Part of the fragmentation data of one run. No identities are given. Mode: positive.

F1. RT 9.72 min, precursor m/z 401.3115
192.1970 3
199.0934 4
200.2189 6
201.1112 10
211.1834 5
229.1519 4
232.9813 12
234.9929 3
239.1347 4
245.2138 5
247.1027 3
273.2392 6
275.0596 6
299.0624 12
300.1418 29
301.2218 47
309.2180 5
310.2534 3
312.6752 4
316.0944 11
318.1596 3
338.2884 13
341.2331 13
343.1833 6
344.3994 3
355.2546 6
356.2886 20
359.1942 3
363.2433 3
365.2739 11
366.2939 5
369.1808 3
370.2511 7
373.2609 3
383.2269 100
384.3014 17

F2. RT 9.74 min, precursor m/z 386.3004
109.1064 2
185.0768 9
199.1744 8
255.1047 3
264.1389 2
293.1793 4
295.1947 3
297.1706 2
309.3006 2
323.2820 9
328.2172 6
341.2314 100
342.3094 2
350.3208 3
351.3733 4
369.2439 25

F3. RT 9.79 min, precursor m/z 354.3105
103.0094 100
175.0241 82
336.2730 8
337.2013 34

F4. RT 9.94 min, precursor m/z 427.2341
111.0091 5
129.0648 16
269.1629 100
287.1603 25
381.3861 2
409.2626 7

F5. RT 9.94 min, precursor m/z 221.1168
90.0373 3
95.0856 1
99.0442 1
111.0442 3
118.9838 1
119.0857 1
125.0598 7
133.1012 5
135.0809 1
137.0598 35
139.0753 1
147.1167 2
151.0753 2
151.1118 10
163.0310 2
163.0751 1
165.0546 38
175.1118 7
175.1482 1
179.1065 2
193.1224 41
204.0572 2
221.1142 100

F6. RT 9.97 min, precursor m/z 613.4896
127.8490 3
149.0464 4
187.9764 3
222.0848 3
246.9016 2
275.9377 2
300.2180 4
309.9872 3
318.2275 15
355.0662 4
356.0711 9
357.0681 10
358.0658 11
376.7573 3
460.9554 3
509.2029 8
527.2134 100
546.8423 3
553.4361 3
577.4567 28
595.4622 6

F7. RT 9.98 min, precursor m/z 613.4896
221.0908 4
222.1990 5
235.1029 2
282.0439 3
318.0588 9
340.2585 3
341.1602 3
352.2038 2
355.0635 8
355.9995 33
357.0157 28
358.0647 40
427.5173 2
430.9358 3
435.2672 2
444.1817 2
509.3474 9
515.8037 4
527.2405 40
528.2438 5
546.9230 4
550.3382 3
553.3710 11
555.2185 5
556.2868 5
567.9496 2
568.6535 7
569.3264 2
571.1658 2
577.4860 58
578.4080 5
581.4506 3
586.6266 4
595.4065 100
596.1470 24
597.1774 4

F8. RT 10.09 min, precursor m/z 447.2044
289.0935 5
297.0313 4
334.9753 4
353.1438 66
391.0753 100
391.7197 5
429.2003 10
430.3217 3
431.1185 2

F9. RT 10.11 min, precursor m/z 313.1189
83.1071 24
149.0624 4
159.1748 2
170.1531 3
175.0031 5
183.1142 10
187.1991 5
201.1790 12
205.1204 21
206.0381 4
213.2328 2
224.1293 3
226.1881 3
239.0823 7
241.0245 3
243.1258 2
253.2718 8
257.0391 100
267.1718 5
268.1419 4
271.2144 11
278.2590 7
283.2499 3
285.2627 2
295.2118 38
296.2787 43

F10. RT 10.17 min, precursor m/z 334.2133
129.9650 18
143.9978 18
144.1321 18
205.1440 62
225.0215 19
234.1461 71
269.3112 18
270.0695 19
278.2424 24
316.1961 100

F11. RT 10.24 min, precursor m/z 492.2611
165.0310 12
194.1150 5
241.0620 5
297.1246 8
353.1874 53
391.1431 27
447.2054 100

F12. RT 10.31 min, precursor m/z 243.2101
118.9881 2
121.0617 23
123.1454 6
131.0182 22
133.1492 20
135.1236 16
145.1052 36
147.0325 27
149.0942 10
159.0331 52
161.1261 52
163.1065 5
173.0749 100
175.0414 17
177.1297 4
187.0867 91
201.1791 43
215.1282 37

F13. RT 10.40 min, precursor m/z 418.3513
207.9459 2
222.9902 4
224.1111 3
233.0766 2
234.1186 3
234.9722 13
236.0491 12
249.0995 6
250.2908 2
251.1011 6
260.0558 2
264.0795 2
277.1739 2
285.1862 2
288.3474 4
291.8557 2
313.2857 3
318.3372 2
320.3043 2
330.1362 3
336.2910 5
337.2767 3
340.1620 2
341.2757 2
355.1649 11
358.2353 5
359.2596 2
372.3128 5
373.1790 34
374.2580 3
386.3479 2
390.1788 2
400.1854 68
401.2161 21
402.2430 4
418.3575 100

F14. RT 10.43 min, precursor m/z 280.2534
164.1530 2
165.1889 2
179.1554 2
196.1750 3
198.2018 3
224.1465 2
243.1455 3
244.1757 3
245.1589 38
262.2137 12
263.1554 100

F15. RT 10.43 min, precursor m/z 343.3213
109.0665 18
114.0925 20
152.9321 18
200.1109 17
219.1445 20
243.2064 16
274.1621 16
274.7836 17
293.9573 19
325.2136 100

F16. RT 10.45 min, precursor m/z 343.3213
144.1256 3
150.0719 3
231.2225 5
239.2080 4
239.9808 3
241.2283 2
243.1050 7
255.2642 4
261.1992 5
279.2216 11
280.1903 28
280.8899 3
294.3013 3
295.1989 9
295.9200 6
297.2522 7
313.0022 5
315.2784 3
325.2703 100
326.2261 21

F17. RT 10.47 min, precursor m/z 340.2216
139.0441 3
194.1162 2
216.0682 42
240.0764 18
252.3188 10
267.1447 15
268.2884 5
320.6689 10
322.1367 100
325.1807 5
338.0691 9

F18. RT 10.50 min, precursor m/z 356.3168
125.0959 100
130.1038 14
164.9215 19
227.0310 21
262.2512 19
269.1301 46
270.1335 87
285.0100 21
286.0085 72
287.0061 34
328.2987 28

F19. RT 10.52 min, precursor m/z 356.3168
194.1145 4
203.8796 3
210.9824 5
212.2335 4
227.2254 10
229.1426 7
230.1451 8
232.0135 4
238.0955 4
241.2621 3
245.0270 4
250.2027 8
251.1467 3
255.1767 8
256.1957 22
258.2093 6
268.1035 6
269.0394 16
270.1163 28
279.3329 10
280.2824 4
281.3394 10
282.1436 4
293.1959 7
299.1946 3
300.2408 3
310.1703 11
311.2569 100
312.0398 12
314.2724 3
320.2049 9
322.3069 3
328.2896 15
338.2510 49
339.3373 20
354.2102 8

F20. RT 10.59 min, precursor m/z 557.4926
504.4263 1
505.4303 3
521.4561 1
522.4474 4
523.4418 14
539.4649 9
540.4679 17
557.4943 100

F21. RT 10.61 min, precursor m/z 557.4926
278.1711 2
279.2562 3
311.2306 2
385.2471 7
441.2821 3
504.4129 5
505.4894 7
521.4508 10
522.4492 33
523.4528 26
538.7637 4
539.4625 58
540.4547 100
541.3962 2
557.4913 38

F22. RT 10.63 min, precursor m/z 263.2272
81.1161 6
93.0327 2
95.1118 4
99.0927 2
109.1394 2
121.0876 5
123.1339 7
133.0652 5
135.1447 3
136.0513 7
150.1334 5
151.1814 17
153.1186 3
160.1939 3
161.0508 6
162.1108 3
163.1506 12
164.1621 5
165.0926 9
174.1783 2
175.1339 5
177.1593 3
188.1429 2
189.1373 5
190.9700 3
202.1290 2
203.0473 2
217.2206 3
219.1092 2
235.1245 7
245.1310 100

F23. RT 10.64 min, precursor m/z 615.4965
106.8556 5
142.9476 5
143.8245 4
146.9416 4
213.2197 4
301.2222 5
302.2155 10
314.8034 4
318.2263 9
319.2295 16
320.2251 34
379.6754 4
409.0085 4
443.8609 4
477.0424 4
510.2084 16
527.2091 9
528.2169 100
579.4577 45
597.4719 14

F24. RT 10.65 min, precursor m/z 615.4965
319.8854 5
357.2259 2
359.1040 3
360.1978 4
409.1660 3
510.2219 24
511.4460 3
527.5599 11
528.2161 100
529.1572 3
539.4499 2
553.3518 2
555.3207 6
557.3035 3
569.2830 2
579.5225 67
580.4592 3
583.4189 6
585.2941 8
588.5526 2
597.3981 87
598.3275 14
598.9539 3

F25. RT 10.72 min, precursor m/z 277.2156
81.0398 2
109.1201 12
125.0309 21
131.1514 4
149.1801 9
159.0918 5
163.0819 11
165.1337 9
169.2003 6
175.1644 8
177.0942 8
179.1809 38
180.0413 6
189.1127 5
195.2513 4
203.1121 5
207.1279 10
212.2189 4
213.2215 6
217.1568 5
223.1917 4
231.2915 24
241.2001 41
249.1253 7
259.3268 100
260.2474 47
261.2606 31

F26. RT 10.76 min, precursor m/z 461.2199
164.9019 3
241.1308 2
297.2004 3
349.0316 5
353.1090 91
354.1951 4
405.1125 100
406.0974 4
416.4219 3
429.3716 2
443.0764 11
444.3419 17

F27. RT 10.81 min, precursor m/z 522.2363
449.1406 100
462.1551 3
466.1787 11
478.2729 2
504.1265 15
505.1693 55

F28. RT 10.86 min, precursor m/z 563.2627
284.2444 4
284.9932 8
316.2798 5
318.3247 4
363.0178 5
385.2406 4
388.2266 4
441.0297 5
465.2893 4
472.3960 4
473.6669 11
475.4196 5
478.4491 9
487.3415 6
499.4615 5
500.3847 4
502.3495 9
503.3118 13
504.5521 8
505.3709 10
507.2794 100
516.8641 8
517.5745 5
518.3075 14
519.2245 18
520.3249 14
522.0829 6
525.3019 4
527.5123 9
531.4503 10
536.3765 4
541.0457 8
544.3895 7
545.3907 39
546.4413 14
554.8856 17

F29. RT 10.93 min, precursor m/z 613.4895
138.8259 6
140.9736 7
290.8131 6
300.2160 31
318.2277 100
336.2356 11
345.3991 6
348.6526 7
396.9721 8
509.2053 17
527.2133 100
561.6660 6
577.4565 42
595.4656 12

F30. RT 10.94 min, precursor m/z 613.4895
316.3555 2
318.2496 91
354.9376 5
356.0542 6
357.1301 9
358.1293 7
509.2478 5
521.0876 2
523.4326 3
527.2883 20
555.4739 4
568.7548 2
577.4632 76
578.7347 3
580.3060 2
595.4784 100
596.1690 6

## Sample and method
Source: Mus musculus
Mass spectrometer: LTQ Orbitrap Velos
This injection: material: brain cortex; strain: C57BL/6J; treatment: West Nile virus E218A mutant; time: 2 days; extract: MPLEx chloroform/methanol, lipid phase; method: LC-MS/MS lipidomics, positive mode, C18 150 mm
Data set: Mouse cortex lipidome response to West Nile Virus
